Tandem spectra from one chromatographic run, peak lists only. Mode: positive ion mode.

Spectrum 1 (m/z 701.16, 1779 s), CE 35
strong (>30%): 347.15 348.15 349.11
medium (5-30%): 260.10 261.11 332.09 333.06 352.97 354.05 355.17
weak (<5%): 262.18 291.06 298.10 299.19 300.15 301.21 314.15 315.13 316.20 331.12 334.19 335.19 336.13 337.06 669.19

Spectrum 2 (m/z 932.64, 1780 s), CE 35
strong (>30%): 799.77 859.78 861.11 898.53
medium (5-30%): 314.44 471.46 485.80 688.37 714.43 738.08 747.10 747.91 758.47 776.64 784.50 790.55 822.22 827.90 832.89 837.27 840.99 845.82 849.71 851.71 863.15 865.35 866.42 880.41 884.54 892.53 894.20 897.16 899.48 904.90 911.54 916.50

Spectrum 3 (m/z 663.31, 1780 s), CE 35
strong (>30%): 631.20
medium (5-30%): 359.19 448.29 474.25 491.90 506.16 595.24 613.25 627.14
weak (<5%): 299.05 337.29 401.20 571.28 587.23 603.18 645.10

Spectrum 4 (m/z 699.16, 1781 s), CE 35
strong (>30%): 347.11
medium (5-30%): 260.10 331.07 352.98
weak (<5%): 313.99 332.13 335.07

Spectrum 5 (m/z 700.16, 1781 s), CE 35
strong (>30%): 347.05 348.06
medium (5-30%): 260.12 261.25 314.15 315.06 331.09 332.11 353.04 354.13
weak (<5%): 299.06 333.15 335.03

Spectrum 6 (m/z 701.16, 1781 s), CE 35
strong (>30%): 347.06 348.07 349.12
medium (5-30%): 260.05 261.12 262.20 315.14 331.04 332.26 333.11 352.99 354.00 355.10
weak (<5%): 271.16 273.07 289.18 290.13 291.17 299.14 300.10 301.22 313.99 316.04 317.14 334.18 335.03 335.94

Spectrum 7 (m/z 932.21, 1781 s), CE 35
strong (>30%): 512.17 794.89 823.14 828.17 860.86 874.74 876.60 898.66
medium (5-30%): 340.31 672.42 684.17 708.39 766.30 771.25 830.40 831.18 836.67 842.41 879.46 906.37

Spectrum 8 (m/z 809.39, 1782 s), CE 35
strong (>30%): 680.32 760.33 780.36 781.37 790.31 791.21
medium (5-30%): 407.45 467.64 479.56 492.23 496.57 549.39 559.92 569.37 604.98 608.32 632.62 646.39 656.93 667.62 681.67 697.44 716.45 731.24 733.51 735.73 742.56 744.09 747.95 764.31 765.55 770.65 792.13 807.87
weak (<5%): 456.77 789.53

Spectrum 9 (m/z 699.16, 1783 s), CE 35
strong (>30%): 347.08
medium (5-30%): 260.06 331.07 353.02
weak (<5%): 299.17 314.14 332.06 335.04

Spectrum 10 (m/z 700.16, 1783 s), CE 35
strong (>30%): 347.15 348.13
medium (5-30%): 260.12 261.18 314.04 331.05 332.03 352.99 353.99
weak (<5%): 289.13 299.12 300.08 315.08 333.03

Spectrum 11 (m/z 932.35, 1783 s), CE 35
strong (>30%): 766.41 861.30 898.81 908.50
medium (5-30%): 521.24 645.77 647.19 714.70 747.58 799.74 812.34 814.01 823.29 833.73 837.57 855.10 860.46 884.79 885.53 887.29 892.92 900.08 911.72 917.66

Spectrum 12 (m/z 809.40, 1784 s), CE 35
strong (>30%): 760.46 780.32 781.45 791.44
medium (5-30%): 250.15 363.30 459.48 493.28 509.07 520.90 536.52 550.48 577.35 629.38 635.63 645.34 664.27 667.49 678.92 680.32 681.61 687.39 696.54 697.60 730.89 734.59 735.38 741.29 742.26 764.47 768.57 773.22 776.15 777.30 790.28 792.44

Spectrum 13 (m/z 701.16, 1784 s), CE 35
strong (>30%): 347.09 348.11 349.05
medium (5-30%): 260.11 261.32 331.07 331.99 333.20 353.09 354.13 355.19
weak (<5%): 262.16 289.11 299.09 314.02 315.26 316.20 318.09 336.20

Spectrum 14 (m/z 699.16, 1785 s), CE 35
strong (>30%): 347.07
medium (5-30%): 260.06 331.03 353.04
weak (<5%): 314.07 317.10 332.15 335.10

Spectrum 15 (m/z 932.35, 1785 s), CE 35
strong (>30%): 748.13 799.86 860.58 896.52 898.73
medium (5-30%): 679.60 761.35 770.58 790.53 798.26 836.87 852.48 859.30 861.49 875.18 877.74 879.10 892.65 921.13

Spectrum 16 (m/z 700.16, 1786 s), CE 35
strong (>30%): 347.14 348.12
medium (5-30%): 260.08 261.26 315.04 331.08 332.09 352.99 353.91
weak (<5%): 271.09 297.01 299.01 314.04 333.18 335.04 336.15

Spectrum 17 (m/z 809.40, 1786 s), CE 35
strong (>30%): 780.56 781.43
medium (5-30%): 336.22 421.22 459.30 492.29 596.35 629.06 659.25 678.47 679.34 680.35 681.20 683.88 685.76 686.47 698.33 718.63 726.71 742.88 759.76 760.85 763.86 767.79 773.42 774.28 790.58 791.39 792.37
weak (<5%): 324.04 396.13 487.24 569.45 633.41 645.27 663.82

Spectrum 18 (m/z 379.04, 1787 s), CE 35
strong (>30%): 310.00 310.98

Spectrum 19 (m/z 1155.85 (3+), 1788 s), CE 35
strong (>30%): 1116.99 1117.70 1123.14 1126.67 1395.37 1502.02 1502.67
medium (5-30%): 1050.10 1055.27 1062.53 1066.72 1069.73 1070.57 1074.34 1075.78 1080.04 1081.86 1084.34 1087.69 1093.03 1093.86 1099.93 1108.94 1111.38 1113.81 1115.02 1120.77 1123.95 1133.01 1135.44 1140.98 1141.63 1493.19 1521.41 1590.21 1623.26

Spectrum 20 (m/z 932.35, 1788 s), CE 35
strong (>30%): 333.26 534.13 649.09 738.50 747.36 751.40 787.67 792.92 807.14 837.67 859.71 861.78 867.06 898.53
medium (5-30%): 314.23 332.55 610.34 766.85 784.18

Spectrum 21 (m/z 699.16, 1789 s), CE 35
strong (>30%): 347.13
medium (5-30%): 260.19 331.09 353.08
weak (<5%): 297.19 299.14 314.08 332.07 335.08

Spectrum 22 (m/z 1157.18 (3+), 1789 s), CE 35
strong (>30%): 1094.16 1108.74 1117.63 1123.07 1123.81 1126.99 1136.10 1141.35 1502.56
medium (5-30%): 1054.84 1056.06 1078.59 1084.75 1085.92 1088.95 1101.86 1103.02 1107.66 1111.88 1112.74 1114.24 1118.40 1121.23 1132.52 1133.21 1135.46 1138.23 1142.03 1244.81 1396.55 1457.18 1494.15 1503.21 1552.33 1640.32 1641.22

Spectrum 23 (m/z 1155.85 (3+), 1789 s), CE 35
strong (>30%): 1074.03 1076.29 1087.49 1093.64 1102.88 1107.30 1108.40 1110.78 1116.84 1117.69 1122.81 1126.20 1134.99 1140.78 1501.73 1604.80
medium (5-30%): 464.14 677.56 968.73 1020.60 1027.78 1032.64 1036.27 1046.02 1081.55 1089.98 1097.08 1113.69 1121.91 1123.81 1131.50 1138.06 1386.51 1395.11 1442.41 1640.04

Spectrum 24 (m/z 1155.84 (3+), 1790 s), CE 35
strong (>30%): 1117.06 1123.03 1126.38 1135.37 1502.19
medium (5-30%): 464.58 1029.82 1042.35 1055.52 1064.92 1069.14 1075.88 1078.35 1079.41 1085.61 1087.63 1093.48 1094.26 1105.58 1107.22 1108.20 1109.18 1111.59 1113.65 1117.77 1120.65 1126.98 1141.33 1258.28 1266.66 1395.99 1441.05 1493.87 1496.89 1611.03 1639.59

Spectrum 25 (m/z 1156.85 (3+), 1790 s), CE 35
strong (>30%): 1093.95 1117.70 1123.59 1126.84 1141.36 1936.90
medium (5-30%): 1044.68 1064.44 1073.74 1079.76 1084.19 1086.03 1093.05 1102.21 1103.36 1106.18 1108.77 1111.87 1113.15 1114.22 1117.08 1118.85 1121.31 1122.76 1133.07 1135.68 1136.32 1138.98 1395.65 1468.77 1493.88 1502.46 1503.22 1552.48 1632.25 1670.02

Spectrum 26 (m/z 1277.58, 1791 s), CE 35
strong (>30%): 492.47 1078.37 1084.92
medium (5-30%): 663.08

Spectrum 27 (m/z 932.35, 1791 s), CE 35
strong (>30%): 898.93
medium (5-30%): 433.77 584.96 695.23 713.14 727.04 734.80 744.47 767.34 799.87 809.32 838.01 892.73 899.62
weak (<5%): 499.79 612.43 647.18 700.37 714.02 786.10 803.78 869.05 914.68

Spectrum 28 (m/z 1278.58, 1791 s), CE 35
strong (>30%): 932.68

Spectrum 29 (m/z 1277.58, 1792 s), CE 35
strong (>30%): 946.87 1036.84

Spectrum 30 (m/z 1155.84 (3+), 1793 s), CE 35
strong (>30%): 1117.29 1123.21 1126.74 1141.40
medium (5-30%): 1000.29 1036.35 1040.20 1049.01 1068.88 1069.97 1072.55 1074.10 1085.38 1088.10 1089.52 1093.74 1099.88 1101.62 1102.64 1107.12 1111.82 1113.99 1118.07 1119.01 1120.64 1126.12 1135.26 1136.07 1260.38 1395.51 1501.84 1502.61 1603.73 1640.09 1675.82 1685.68

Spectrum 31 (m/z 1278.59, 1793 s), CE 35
strong (>30%): 597.32 811.42

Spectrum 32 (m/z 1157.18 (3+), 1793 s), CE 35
strong (>30%): 1117.69 1123.65 1127.09 1141.49 1502.65
medium (5-30%): 1038.76 1046.78 1060.57 1068.82 1080.39 1085.72 1088.13 1089.39 1093.27 1093.88 1094.62 1096.29 1103.97 1106.19 1107.70 1108.56 1112.22 1113.25 1114.59 1115.54 1118.53 1120.84 1121.56 1132.99 1135.63 1136.24 1142.19 1395.80 1452.84 1494.43 1640.31

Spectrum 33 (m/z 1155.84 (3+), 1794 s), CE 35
strong (>30%): 969.59 975.55 1047.26 1053.84 1093.42 1099.32 1107.72 1117.41 1120.42 1122.88 1126.31 1138.83 1266.96 1338.27 1605.23 1626.80
medium (5-30%): 464.18 677.57 890.08 935.46 959.61 1051.10 1052.51 1074.24 1077.47 1079.80 1085.53 1095.66 1108.52 1113.57 1118.13 1324.60 1372.54 1395.61 1501.89 1684.22

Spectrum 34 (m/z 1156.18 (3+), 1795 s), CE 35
strong (>30%): 1093.35 1111.67 1117.21 1123.02 1126.28 1501.87
medium (5-30%): 1048.29 1064.55 1069.79 1073.63 1079.14 1080.97 1082.11 1084.03 1085.51 1087.60 1094.50 1101.79 1106.29 1107.00 1108.14 1110.96 1112.82 1113.88 1114.88 1116.45 1118.20 1120.61 1127.00 1131.91 1135.32 1140.83 1141.63 1395.29 1502.61 1639.64

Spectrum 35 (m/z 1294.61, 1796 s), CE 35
strong (>30%): 1195.46

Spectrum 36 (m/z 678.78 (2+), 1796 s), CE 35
strong (>30%): 359.11 554.10 620.84 646.22
medium (5-30%): 330.31 336.04 346.60 354.23 422.28 439.39 466.42 467.49 516.99 519.65 521.23 522.23 549.00 585.39 589.03 594.63 610.58 616.31 618.99 636.50 646.89 647.63 660.33 661.24 663.15

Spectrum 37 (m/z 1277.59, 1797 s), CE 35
strong (>30%): 1159.71 1227.61
medium (5-30%): 1217.30

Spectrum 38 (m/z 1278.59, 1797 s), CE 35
strong (>30%): 813.45

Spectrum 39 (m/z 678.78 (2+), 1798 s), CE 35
strong (>30%): 336.36 359.13 598.57 660.05 755.09
medium (5-30%): 281.27 292.38 398.22 431.00 467.41 475.49 491.24 503.16 516.27 546.11 557.72 560.85 575.34 593.93 600.34 616.15 634.39 639.81 643.09 646.15 646.98 657.04 753.80 756.88 758.11
weak (<5%): 413.29 485.24 569.26 642.47

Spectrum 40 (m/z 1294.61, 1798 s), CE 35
strong (>30%): 841.72 871.01 876.28 928.50 1257.84 1272.93
medium (5-30%): 584.83 753.47 974.49 1024.49 1030.74

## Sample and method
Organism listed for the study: Spinacia oleracea
Instrument: LTQ-FT (Thermo Fisher Scientific)
Sample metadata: tissue: leaf; organism: Spinacia oleracea; cultivar: Wasesaradaakari
Dataset: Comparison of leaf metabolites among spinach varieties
